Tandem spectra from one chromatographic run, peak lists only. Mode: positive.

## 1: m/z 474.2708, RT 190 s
101.021 -> I=15
103.043 -> I=13
125.096 -> I=13
137.059 -> I=17
173.052 -> I=14
179.100 -> I=17
224.132 -> I=15
234.139 -> I=14
246.134 -> I=37
247.019 -> I=14
247.066 -> I=15
249.079 -> I=12
270.143 -> I=14
274.166 -> I=51
279.135 -> I=20
297.132 -> I=15
357.190 -> I=13
373.195 -> I=23
374.216 -> I=17
381.653 -> I=13
415.033 -> I=13
474.272 -> I=100

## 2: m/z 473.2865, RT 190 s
99.047 -> I=41
109.065 -> I=43
113.072 -> I=46
121.097 -> I=51
123.124 -> I=41
151.079 -> I=45
188.077 -> I=46
204.106 -> I=43
234.128 -> I=42
235.112 -> I=62
252.156 -> I=48
274.115 -> I=48
274.162 -> I=85
283.177 -> I=42
295.164 -> I=43
297.076 -> I=45
303.166 -> I=49
333.166 -> I=55
345.233 -> I=45
373.190 -> I=59
471.237 -> I=43
473.281 -> I=100

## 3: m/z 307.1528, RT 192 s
105.064 -> I=8
113.061 -> I=73
121.036 -> I=8
145.051 -> I=13
177.128 -> I=8
183.067 -> I=11
185.052 -> I=13
191.102 -> I=10
211.087 -> I=12
215.137 -> I=8
233.132 -> I=9
234.991 -> I=8
244.148 -> I=11
247.154 -> I=12
263.104 -> I=10
271.159 -> I=10
276.101 -> I=10
289.110 -> I=9
291.126 -> I=9
291.154 -> I=8
291.206 -> I=9
307.150 -> I=100

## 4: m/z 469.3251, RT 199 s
99.047 -> I=21
101.065 -> I=18
102.091 -> I=73
103.087 -> I=17
123.116 -> I=18
144.107 -> I=20
169.106 -> I=20
184.173 -> I=21
185.089 -> I=18
233.077 -> I=31
259.130 -> I=23
279.120 -> I=18
283.217 -> I=24
313.658 -> I=25
315.134 -> I=18
335.136 -> I=18
353.116 -> I=23
382.674 -> I=22
432.319 -> I=22
438.194 -> I=25
467.259 -> I=31
469.330 -> I=100

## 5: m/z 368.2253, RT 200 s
79.108 -> I=43
99.047 -> I=40
107.072 -> I=39
111.084 -> I=48
113.061 -> I=100
113.095 -> I=42
135.083 -> I=49
158.114 -> I=58
165.098 -> I=39
167.072 -> I=48
211.134 -> I=40
223.131 -> I=43
232.136 -> I=47
251.127 -> I=39
283.084 -> I=49
316.097 -> I=39
331.179 -> I=47
341.102 -> I=39
349.209 -> I=57
351.205 -> I=55
352.211 -> I=51
366.191 -> I=68

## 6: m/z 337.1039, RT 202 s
97.069 -> I=17
115.113 -> I=12
196.087 -> I=13
197.137 -> I=16
203.146 -> I=10
206.106 -> I=13
209.078 -> I=12
210.021 -> I=11
214.119 -> I=17
222.083 -> I=13
224.132 -> I=18
227.057 -> I=11
259.204 -> I=13
265.101 -> I=10
273.049 -> I=12
277.105 -> I=12
309.059 -> I=14
321.105 -> I=13
326.106 -> I=13
335.154 -> I=18
335.184 -> I=32
337.105 -> I=100

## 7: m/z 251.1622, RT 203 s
117.090 -> I=18
123.084 -> I=23
133.067 -> I=23
139.085 -> I=24
151.113 -> I=18
165.086 -> I=27
167.043 -> I=14
195.047 -> I=21
199.109 -> I=19
205.160 -> I=14
215.145 -> I=15
219.095 -> I=14
233.074 -> I=26
235.158 -> I=22
248.068 -> I=19
251.164 -> I=100

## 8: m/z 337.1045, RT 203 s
102.093 -> I=19
113.061 -> I=16
118.086 -> I=16
121.100 -> I=21
127.073 -> I=16
130.061 -> I=17
178.134 -> I=17
204.083 -> I=24
207.101 -> I=16
210.113 -> I=21
215.089 -> I=20
219.142 -> I=16
240.070 -> I=18
245.160 -> I=19
252.213 -> I=19
283.184 -> I=16
291.154 -> I=16
307.132 -> I=18
318.170 -> I=21
322.165 -> I=17
335.187 -> I=47
337.105 -> I=100

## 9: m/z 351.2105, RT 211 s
133.104 -> I=62
148.991 -> I=46
162.041 -> I=67
171.064 -> I=87
179.149 -> I=54
181.100 -> I=48
189.040 -> I=52
189.135 -> I=81
202.108 -> I=79
209.120 -> I=60
233.156 -> I=56
235.094 -> I=48
277.088 -> I=65
305.129 -> I=58
308.163 -> I=54
318.324 -> I=60
333.171 -> I=100
334.175 -> I=54
335.239 -> I=60
341.691 -> I=50
349.166 -> I=50
349.193 -> I=98

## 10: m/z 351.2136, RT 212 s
100.051 -> I=13
115.041 -> I=13
121.102 -> I=11
129.079 -> I=13
169.070 -> I=14
186.094 -> I=11
190.112 -> I=10
195.094 -> I=12
211.135 -> I=10
217.136 -> I=12
223.116 -> I=10
229.087 -> I=9
241.105 -> I=13
250.102 -> I=13
251.126 -> I=20
258.300 -> I=9
302.200 -> I=9
308.198 -> I=12
319.131 -> I=10
333.141 -> I=9
349.197 -> I=23
351.212 -> I=100

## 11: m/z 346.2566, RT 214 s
81.069 -> I=18
121.104 -> I=18
133.104 -> I=24
142.120 -> I=17
166.089 -> I=16
188.064 -> I=17
190.027 -> I=21
207.145 -> I=22
214.168 -> I=19
223.137 -> I=20
225.123 -> I=20
227.135 -> I=21
227.168 -> I=16
235.124 -> I=22
262.136 -> I=18
293.208 -> I=20
305.084 -> I=22
311.212 -> I=21
317.060 -> I=20
327.225 -> I=22
330.200 -> I=18
346.261 -> I=100

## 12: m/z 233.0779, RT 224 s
139.135 -> I=8
159.104 -> I=26
181.057 -> I=22
182.130 -> I=18
189.103 -> I=15
189.127 -> I=22
216.061 -> I=18
216.154 -> I=20
233.082 -> I=100

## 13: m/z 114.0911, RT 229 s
95.084 -> I=11
114.093 -> I=100

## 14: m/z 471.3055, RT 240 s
99.050 -> I=7
167.076 -> I=7
183.064 -> I=10
203.018 -> I=7
213.129 -> I=7
215.134 -> I=8
229.099 -> I=7
252.131 -> I=7
253.138 -> I=7
261.113 -> I=12
267.123 -> I=10
302.172 -> I=8
324.216 -> I=15
332.186 -> I=7
342.191 -> I=8
371.218 -> I=17
444.104 -> I=8
448.138 -> I=11
455.269 -> I=7
469.241 -> I=13
469.301 -> I=7
471.305 -> I=100

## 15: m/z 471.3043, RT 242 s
105.066 -> I=10
112.089 -> I=10
140.123 -> I=10
162.074 -> I=11
183.086 -> I=12
199.132 -> I=10
221.107 -> I=10
233.056 -> I=10
261.109 -> I=67
262.117 -> I=10
263.098 -> I=11
303.139 -> I=11
324.215 -> I=15
331.206 -> I=12
370.804 -> I=11
371.215 -> I=44
372.226 -> I=12
412.713 -> I=12
435.256 -> I=10
436.278 -> I=14
460.263 -> I=14
471.307 -> I=100

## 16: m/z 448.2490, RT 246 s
119.087 -> I=22
142.098 -> I=19
148.077 -> I=19
163.066 -> I=26
177.061 -> I=20
192.073 -> I=24
193.085 -> I=19
211.100 -> I=21
219.073 -> I=23
228.062 -> I=22
228.140 -> I=23
261.106 -> I=18
276.194 -> I=19
298.157 -> I=23
313.134 -> I=40
335.182 -> I=24
349.224 -> I=18
355.185 -> I=18
413.212 -> I=100
413.244 -> I=48
415.169 -> I=18
429.211 -> I=19

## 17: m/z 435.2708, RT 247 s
111.084 -> I=18
138.100 -> I=22
149.131 -> I=15
181.118 -> I=14
189.094 -> I=14
208.142 -> I=14
213.096 -> I=14
227.126 -> I=22
231.112 -> I=15
235.099 -> I=14
265.184 -> I=14
319.148 -> I=20
333.202 -> I=22
377.191 -> I=18
383.218 -> I=28
401.215 -> I=48
402.202 -> I=19
414.233 -> I=14
416.230 -> I=14
417.267 -> I=24
419.223 -> I=14
435.267 -> I=100

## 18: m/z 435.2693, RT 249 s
145.091 -> I=19
189.111 -> I=19
195.092 -> I=20
207.142 -> I=19
223.134 -> I=19
235.076 -> I=21
235.180 -> I=22
249.152 -> I=25
301.200 -> I=20
318.192 -> I=25
319.161 -> I=32
343.179 -> I=23
347.242 -> I=22
380.721 -> I=19
383.208 -> I=23
399.231 -> I=21
401.221 -> I=19
415.241 -> I=24
417.271 -> I=19
433.223 -> I=27
433.252 -> I=29
435.274 -> I=100

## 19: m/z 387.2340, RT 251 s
98.104 -> I=20
107.051 -> I=20
125.098 -> I=32
145.100 -> I=21
163.113 -> I=18
171.077 -> I=18
181.051 -> I=23
189.111 -> I=21
190.128 -> I=27
205.160 -> I=20
211.121 -> I=25
217.068 -> I=19
224.182 -> I=19
229.174 -> I=30
233.195 -> I=19
287.246 -> I=19
319.098 -> I=19
362.198 -> I=25
369.232 -> I=19
372.162 -> I=25
385.274 -> I=49
387.238 -> I=100

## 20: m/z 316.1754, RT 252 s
106.886 -> I=18
116.075 -> I=21
119.040 -> I=21
123.117 -> I=100
124.125 -> I=23
138.127 -> I=31
149.060 -> I=37
150.064 -> I=39
189.097 -> I=20
198.152 -> I=20
199.140 -> I=21
209.124 -> I=34
241.148 -> I=46
242.148 -> I=44
256.131 -> I=19
256.156 -> I=40
268.154 -> I=24
297.132 -> I=20
297.176 -> I=21
301.186 -> I=27
307.146 -> I=25
314.257 -> I=22

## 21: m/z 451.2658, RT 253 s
95.053 -> I=26
95.084 -> I=28
137.092 -> I=24
166.071 -> I=27
177.091 -> I=24
211.133 -> I=21
218.079 -> I=24
223.059 -> I=23
239.114 -> I=27
249.145 -> I=26
278.116 -> I=35
290.143 -> I=23
293.170 -> I=35
309.168 -> I=21
332.160 -> I=20
347.186 -> I=28
353.234 -> I=28
382.233 -> I=21
401.222 -> I=23
441.254 -> I=22
449.254 -> I=43
451.263 -> I=100

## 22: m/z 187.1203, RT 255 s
84.960 -> I=10
105.035 -> I=14
123.085 -> I=10
126.029 -> I=9
135.057 -> I=15
141.094 -> I=12
151.147 -> I=11
153.127 -> I=11
169.126 -> I=11
171.103 -> I=15
187.121 -> I=100

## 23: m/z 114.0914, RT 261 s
96.081 -> I=14
114.091 -> I=100

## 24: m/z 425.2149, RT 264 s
101.063 -> I=18
111.084 -> I=27
121.102 -> I=21
133.064 -> I=24
143.130 -> I=21
155.105 -> I=20
163.074 -> I=23
169.079 -> I=22
177.091 -> I=19
195.111 -> I=17
204.137 -> I=18
205.052 -> I=30
252.159 -> I=19
259.206 -> I=20
304.099 -> I=18
361.221 -> I=17
385.186 -> I=27
388.099 -> I=18
417.202 -> I=18
423.244 -> I=23
423.291 -> I=19
425.210 -> I=100

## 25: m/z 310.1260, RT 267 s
121.063 -> I=19
126.097 -> I=17
135.078 -> I=19
141.017 -> I=40
142.020 -> I=19
167.107 -> I=24
189.133 -> I=15
194.159 -> I=16
217.160 -> I=18
221.021 -> I=18
222.888 -> I=16
227.060 -> I=15
235.165 -> I=20
245.085 -> I=16
247.208 -> I=18
249.187 -> I=20
260.134 -> I=20
288.027 -> I=18
290.191 -> I=15
291.199 -> I=17
293.211 -> I=27
310.126 -> I=100

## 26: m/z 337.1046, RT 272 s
95.053 -> I=6
170.115 -> I=9
171.082 -> I=9
175.109 -> I=6
197.058 -> I=12
211.154 -> I=12
235.134 -> I=4
237.120 -> I=5
239.084 -> I=10
243.048 -> I=5
247.076 -> I=8
277.101 -> I=8
292.223 -> I=5
301.187 -> I=5
301.235 -> I=9
318.178 -> I=9
319.188 -> I=6
319.284 -> I=7
335.184 -> I=20
335.217 -> I=11
337.104 -> I=100

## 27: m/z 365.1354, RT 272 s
99.039 -> I=21
133.062 -> I=25
137.092 -> I=22
141.087 -> I=27
155.110 -> I=27
185.128 -> I=18
199.135 -> I=19
209.090 -> I=28
211.133 -> I=30
231.133 -> I=23
233.071 -> I=27
250.150 -> I=31
292.074 -> I=18
300.092 -> I=19
329.210 -> I=17
345.130 -> I=17
345.167 -> I=31
349.264 -> I=20
363.125 -> I=17
363.183 -> I=23
363.246 -> I=27
365.136 -> I=100

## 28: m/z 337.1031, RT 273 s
100.085 -> I=18
105.037 -> I=14
119.088 -> I=12
127.107 -> I=10
128.081 -> I=15
137.096 -> I=11
167.112 -> I=17
215.090 -> I=14
223.149 -> I=13
225.105 -> I=16
227.096 -> I=18
269.094 -> I=14
269.137 -> I=14
272.161 -> I=25
287.146 -> I=16
300.202 -> I=14
301.183 -> I=16
319.188 -> I=14
327.196 -> I=16
335.188 -> I=11
335.226 -> I=13
337.102 -> I=100

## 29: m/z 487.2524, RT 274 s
95.088 -> I=24
107.076 -> I=28
123.054 -> I=40
123.078 -> I=25
125.099 -> I=27
161.100 -> I=26
169.158 -> I=31
171.097 -> I=28
175.120 -> I=25
179.143 -> I=25
227.130 -> I=100
228.131 -> I=24
233.086 -> I=26
239.123 -> I=25
245.138 -> I=39
246.141 -> I=24
299.109 -> I=24
299.150 -> I=49
304.207 -> I=25
469.243 -> I=83
471.246 -> I=27
485.289 -> I=28

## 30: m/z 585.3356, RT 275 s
123.122 -> I=14
159.063 -> I=14
197.041 -> I=13
203.071 -> I=14
205.123 -> I=13
216.124 -> I=47
242.141 -> I=13
242.185 -> I=13
266.139 -> I=17
279.168 -> I=13
298.205 -> I=21
309.152 -> I=13
314.204 -> I=14
314.275 -> I=13
324.216 -> I=28
331.206 -> I=14
350.231 -> I=14
371.215 -> I=93
397.226 -> I=13
429.189 -> I=14
516.361 -> I=13
585.336 -> I=100

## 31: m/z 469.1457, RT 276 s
127.075 -> I=12
143.085 -> I=13
143.109 -> I=13
157.095 -> I=12
160.112 -> I=11
160.138 -> I=11
183.115 -> I=13
183.829 -> I=11
184.073 -> I=12
197.119 -> I=11
219.136 -> I=11
228.105 -> I=11
233.119 -> I=17
245.100 -> I=13
259.193 -> I=12
275.171 -> I=14
280.152 -> I=13
281.223 -> I=13
305.180 -> I=11
317.137 -> I=16
467.259 -> I=16
469.147 -> I=100

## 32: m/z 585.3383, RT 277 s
95.090 -> I=8
123.113 -> I=17
124.112 -> I=14
143.102 -> I=9
159.060 -> I=9
212.115 -> I=10
216.124 -> I=99
216.158 -> I=9
217.130 -> I=10
234.151 -> I=9
242.136 -> I=16
245.125 -> I=9
324.223 -> I=32
325.214 -> I=14
327.145 -> I=9
371.218 -> I=11
416.218 -> I=9
439.340 -> I=10
443.335 -> I=9
461.686 -> I=9
582.324 -> I=9
585.337 -> I=100

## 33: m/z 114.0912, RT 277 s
113.056 -> I=17
113.445 -> I=11
114.092 -> I=100
114.135 -> I=15

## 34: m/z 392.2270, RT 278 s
109.097 -> I=8
113.060 -> I=100
113.088 -> I=8
114.066 -> I=6
118.090 -> I=5
151.111 -> I=5
155.105 -> I=6
157.083 -> I=6
167.033 -> I=6
179.044 -> I=5
217.142 -> I=8
245.129 -> I=8
247.135 -> I=5
250.096 -> I=8
271.173 -> I=7
329.217 -> I=5
362.248 -> I=8
373.216 -> I=6
373.260 -> I=6
374.237 -> I=5
377.269 -> I=6
392.226 -> I=39

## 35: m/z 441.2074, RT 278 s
101.057 -> I=5
125.019 -> I=6
149.130 -> I=5
151.079 -> I=6
157.078 -> I=5
189.127 -> I=5
216.125 -> I=5
227.129 -> I=5
233.086 -> I=6
249.116 -> I=5
255.163 -> I=5
275.119 -> I=4
277.094 -> I=5
291.152 -> I=5
293.214 -> I=5
297.115 -> I=4
303.080 -> I=5
307.125 -> I=4
355.169 -> I=5
439.231 -> I=19
439.273 -> I=4
441.210 -> I=100

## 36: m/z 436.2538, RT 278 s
109.099 -> I=9
113.061 -> I=100
140.057 -> I=10
228.130 -> I=11
229.147 -> I=11
242.151 -> I=11
246.150 -> I=15
278.233 -> I=11
289.167 -> I=11
291.148 -> I=11
293.177 -> I=10
295.155 -> I=11
306.180 -> I=11
314.155 -> I=12
319.198 -> I=12
328.191 -> I=11
366.277 -> I=9
373.139 -> I=9
399.235 -> I=10
420.361 -> I=9
434.267 -> I=12
436.259 -> I=63

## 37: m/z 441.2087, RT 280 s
97.067 -> I=15
163.080 -> I=14
167.107 -> I=11
169.098 -> I=11
200.128 -> I=13
229.151 -> I=11
237.154 -> I=12
252.109 -> I=13
258.127 -> I=10
293.048 -> I=13
308.201 -> I=14
319.117 -> I=10
329.177 -> I=11
343.202 -> I=13
352.184 -> I=10
361.245 -> I=12
376.142 -> I=13
392.290 -> I=10
405.262 -> I=11
439.230 -> I=24
439.288 -> I=12
441.211 -> I=100

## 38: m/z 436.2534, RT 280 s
111.080 -> I=39
113.062 -> I=100
152.075 -> I=44
169.096 -> I=53
192.970 -> I=57
203.066 -> I=34
203.126 -> I=37
209.116 -> I=43
227.129 -> I=43
235.134 -> I=39
257.162 -> I=40
261.192 -> I=47
262.155 -> I=34
274.185 -> I=37
281.077 -> I=43
289.154 -> I=39
306.215 -> I=40
331.131 -> I=36
337.097 -> I=41
359.196 -> I=43
381.265 -> I=36
415.290 -> I=40

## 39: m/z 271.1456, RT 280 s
96.091 -> I=60
97.066 -> I=47
99.081 -> I=47
117.090 -> I=47
121.102 -> I=47
124.097 -> I=45
131.080 -> I=55
159.016 -> I=100
160.022 -> I=57
161.072 -> I=75
209.130 -> I=58
215.083 -> I=58
216.065 -> I=75
216.096 -> I=70
222.121 -> I=74
235.165 -> I=49
237.188 -> I=43
241.238 -> I=47
247.091 -> I=49
251.209 -> I=51
253.154 -> I=81
271.145 -> I=49

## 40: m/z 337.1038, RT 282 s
109.068 -> I=21
122.104 -> I=25
149.062 -> I=19
153.093 -> I=19
179.087 -> I=18
179.109 -> I=16
181.124 -> I=15
190.093 -> I=17
223.128 -> I=17
240.095 -> I=22
262.133 -> I=22
263.156 -> I=18
291.193 -> I=22
303.229 -> I=18
304.979 -> I=20
315.163 -> I=18
317.185 -> I=16
319.189 -> I=16
334.987 -> I=18
335.184 -> I=34
335.217 -> I=46
337.103 -> I=100

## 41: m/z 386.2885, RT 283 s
85.028 -> I=9
97.103 -> I=10
107.051 -> I=8
125.097 -> I=9
149.112 -> I=8
153.095 -> I=8
162.056 -> I=10
195.097 -> I=11
196.089 -> I=8
201.112 -> I=14
231.093 -> I=8
233.183 -> I=8
243.171 -> I=11
248.131 -> I=8
267.157 -> I=8
269.025 -> I=8
319.102 -> I=9
327.210 -> I=10
367.226 -> I=9
369.256 -> I=12
384.159 -> I=10
386.289 -> I=100

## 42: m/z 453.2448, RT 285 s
101.051 -> I=13
127.037 -> I=15
137.059 -> I=13
147.113 -> I=16
155.157 -> I=12
179.073 -> I=19
189.121 -> I=14
215.025 -> I=16
225.099 -> I=15
226.073 -> I=16
229.129 -> I=13
239.215 -> I=13
286.029 -> I=14
291.164 -> I=13
306.130 -> I=12
369.240 -> I=12
376.091 -> I=15
387.037 -> I=12
418.146 -> I=13
433.328 -> I=16
451.262 -> I=14
453.245 -> I=100

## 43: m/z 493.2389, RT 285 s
88.048 -> I=9
99.079 -> I=10
127.084 -> I=9
143.102 -> I=8
167.071 -> I=8
174.062 -> I=11
215.133 -> I=9
261.201 -> I=9
289.177 -> I=8
311.140 -> I=9
311.193 -> I=8
317.155 -> I=8
319.148 -> I=8
341.141 -> I=8
410.913 -> I=11
438.339 -> I=8
453.723 -> I=8
457.251 -> I=9
474.191 -> I=9
490.315 -> I=8
491.263 -> I=12
493.243 -> I=100

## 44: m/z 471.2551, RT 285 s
97.067 -> I=23
107.084 -> I=27
110.093 -> I=23
163.110 -> I=29
189.116 -> I=23
195.097 -> I=28
205.122 -> I=30
209.144 -> I=27
211.095 -> I=24
227.126 -> I=59
228.108 -> I=25
233.086 -> I=34
245.139 -> I=100
265.136 -> I=23
283.153 -> I=41
293.139 -> I=32
303.176 -> I=33
361.247 -> I=26
436.275 -> I=26
437.334 -> I=24
453.242 -> I=61
469.182 -> I=85

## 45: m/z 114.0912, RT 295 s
96.075 -> I=13
114.093 -> I=100

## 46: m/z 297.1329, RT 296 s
95.086 -> I=11
101.059 -> I=13
103.057 -> I=12
105.076 -> I=8
111.047 -> I=12
121.105 -> I=11
125.099 -> I=12
133.065 -> I=100
134.066 -> I=17
135.115 -> I=11
141.125 -> I=9
151.148 -> I=10
153.120 -> I=11
155.113 -> I=10
158.089 -> I=8
234.116 -> I=10
246.203 -> I=11
263.195 -> I=11
279.126 -> I=11
279.235 -> I=10
280.236 -> I=27
297.134 -> I=57

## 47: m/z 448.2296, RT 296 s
105.070 -> I=10
111.045 -> I=10
125.099 -> I=10
132.968 -> I=10
133.065 -> I=100
135.080 -> I=11
147.077 -> I=9
152.067 -> I=10
153.076 -> I=9
223.096 -> I=10
293.277 -> I=10
295.094 -> I=10
297.137 -> I=91
298.136 -> I=26
299.134 -> I=10
316.111 -> I=9
365.155 -> I=10
383.139 -> I=20
384.145 -> I=9
413.361 -> I=10
431.212 -> I=13
446.307 -> I=11

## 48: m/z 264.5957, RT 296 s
105.072 -> I=17
133.064 -> I=100
134.070 -> I=15
135.171 -> I=13
164.099 -> I=13
179.026 -> I=13
179.074 -> I=11
191.011 -> I=16
225.019 -> I=17
225.046 -> I=17
227.061 -> I=16
233.052 -> I=13
239.044 -> I=19
243.116 -> I=21
244.091 -> I=24
245.158 -> I=17
247.132 -> I=17
251.058 -> I=18
253.094 -> I=21
256.132 -> I=15
262.104 -> I=7

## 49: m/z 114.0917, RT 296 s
112.985 -> I=20
114.070 -> I=25
114.092 -> I=100
114.270 -> I=7

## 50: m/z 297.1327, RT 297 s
83.093 -> I=11
91.888 -> I=9
99.077 -> I=12
105.077 -> I=12
107.080 -> I=12
111.042 -> I=10
120.098 -> I=12
129.066 -> I=12
133.067 -> I=100
134.069 -> I=26
135.120 -> I=10
143.102 -> I=9
148.071 -> I=14
189.109 -> I=11
200.126 -> I=10
207.174 -> I=12
212.127 -> I=10
243.111 -> I=12
261.122 -> I=9
279.098 -> I=10
279.187 -> I=13
279.229 -> I=12

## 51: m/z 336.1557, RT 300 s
99.079 -> I=29
123.116 -> I=33
124.110 -> I=34
136.052 -> I=100
138.051 -> I=26
147.120 -> I=43
191.038 -> I=26
201.016 -> I=41
202.158 -> I=31
212.155 -> I=28
213.082 -> I=33
215.051 -> I=44
219.142 -> I=26
238.089 -> I=23
238.117 -> I=27
242.136 -> I=28
245.073 -> I=32
282.222 -> I=21
290.173 -> I=24
320.145 -> I=22
321.209 -> I=29
336.158 -> I=71

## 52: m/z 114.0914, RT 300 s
97.067 -> I=22
114.092 -> I=100

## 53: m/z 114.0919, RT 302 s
76.901 -> I=15
114.091 -> I=100

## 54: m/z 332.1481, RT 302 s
83.078 -> I=21
109.126 -> I=18
115.109 -> I=16
121.104 -> I=18
125.092 -> I=15
143.071 -> I=17
149.060 -> I=100
150.062 -> I=15
174.080 -> I=21
177.093 -> I=17
203.230 -> I=21
217.086 -> I=19
221.160 -> I=20
229.090 -> I=23
234.151 -> I=20
251.028 -> I=17
271.228 -> I=19
273.179 -> I=17
299.081 -> I=15
303.093 -> I=17
313.237 -> I=19
315.098 -> I=17

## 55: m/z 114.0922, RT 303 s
114.093 -> I=100
114.218 -> I=11

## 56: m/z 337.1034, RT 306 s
108.108 -> I=4
136.073 -> I=19
154.052 -> I=19
154.094 -> I=10
159.080 -> I=21
173.150 -> I=13
196.135 -> I=17
222.110 -> I=19
257.112 -> I=12
261.141 -> I=25
290.036 -> I=14
293.210 -> I=20
318.172 -> I=13
318.243 -> I=16
319.203 -> I=14
323.967 -> I=12
324.067 -> I=23
334.904 -> I=9
335.215 -> I=14
335.283 -> I=8
337.100 -> I=100

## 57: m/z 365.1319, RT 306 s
107.083 -> I=16
133.066 -> I=20
137.133 -> I=20
156.980 -> I=30
163.114 -> I=17
165.135 -> I=33
201.142 -> I=13
209.070 -> I=20
210.108 -> I=16
217.076 -> I=20
234.079 -> I=17
238.983 -> I=18
279.161 -> I=23
331.168 -> I=14
345.134 -> I=20
346.230 -> I=20
349.240 -> I=16
349.287 -> I=20
358.227 -> I=17
363.213 -> I=38
363.243 -> I=17
365.134 -> I=100

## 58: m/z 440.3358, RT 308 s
85.019 -> I=15
97.028 -> I=18
99.047 -> I=18
144.097 -> I=15
146.073 -> I=19
152.106 -> I=18
163.115 -> I=18
167.145 -> I=17
170.122 -> I=23
173.049 -> I=18
184.208 -> I=16
209.118 -> I=18
237.135 -> I=15
237.159 -> I=20
239.151 -> I=18
242.116 -> I=20
249.129 -> I=18
255.150 -> I=24
275.177 -> I=15
321.239 -> I=16
381.279 -> I=15
440.337 -> I=100

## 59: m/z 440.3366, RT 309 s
99.081 -> I=23
121.100 -> I=24
123.047 -> I=27
147.113 -> I=26
155.110 -> I=21
197.134 -> I=29
203.069 -> I=23
219.175 -> I=26
229.099 -> I=24
234.164 -> I=28
243.085 -> I=22
253.154 -> I=28
256.157 -> I=24
273.183 -> I=22
279.223 -> I=20
294.283 -> I=22
306.159 -> I=20
340.297 -> I=22
344.135 -> I=21
389.251 -> I=24
437.273 -> I=25
440.340 -> I=100

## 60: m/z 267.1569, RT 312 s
95.047 -> I=37
125.057 -> I=54
128.980 -> I=48
160.045 -> I=81
163.077 -> I=37
163.105 -> I=42
196.056 -> I=44
196.126 -> I=88
207.810 -> I=17
209.116 -> I=44
211.116 -> I=48
211.183 -> I=38
211.214 -> I=38
215.020 -> I=40
224.230 -> I=42
238.075 -> I=46
251.162 -> I=38
265.182 -> I=33
267.155 -> I=100

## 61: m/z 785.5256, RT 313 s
268.264 -> I=100
269.267 -> I=29
370.300 -> I=4
371.329 -> I=70
372.331 -> I=17
373.339 -> I=5

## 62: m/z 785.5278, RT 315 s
175.115 -> I=12
239.167 -> I=12
268.235 -> I=11
268.263 -> I=65
269.266 -> I=39
274.198 -> I=11
315.148 -> I=11
370.187 -> I=11
371.329 -> I=100
372.333 -> I=39
375.158 -> I=10
393.217 -> I=13
393.307 -> I=13
400.162 -> I=12
403.244 -> I=11
428.287 -> I=10
435.193 -> I=11
455.142 -> I=13
512.185 -> I=11
575.447 -> I=12
671.398 -> I=12
710.423 -> I=13

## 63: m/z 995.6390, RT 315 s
163.077 -> I=6
268.264 -> I=12
269.273 -> I=9
290.248 -> I=8
335.302 -> I=8
336.295 -> I=6
371.330 -> I=38
383.192 -> I=6
393.312 -> I=100
394.314 -> I=16
395.311 -> I=8
575.935 -> I=6
607.365 -> I=7
637.380 -> I=6
658.385 -> I=6
682.402 -> I=7
711.320 -> I=6
887.961 -> I=9
890.408 -> I=7
984.155 -> I=6
990.268 -> I=10
995.646 -> I=10

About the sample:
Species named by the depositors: Homo sapiens
Mass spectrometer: maXis
Method: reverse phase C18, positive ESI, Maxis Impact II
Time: Week 11
Material: shirt swab
Title: Lululemon clothes study
Repository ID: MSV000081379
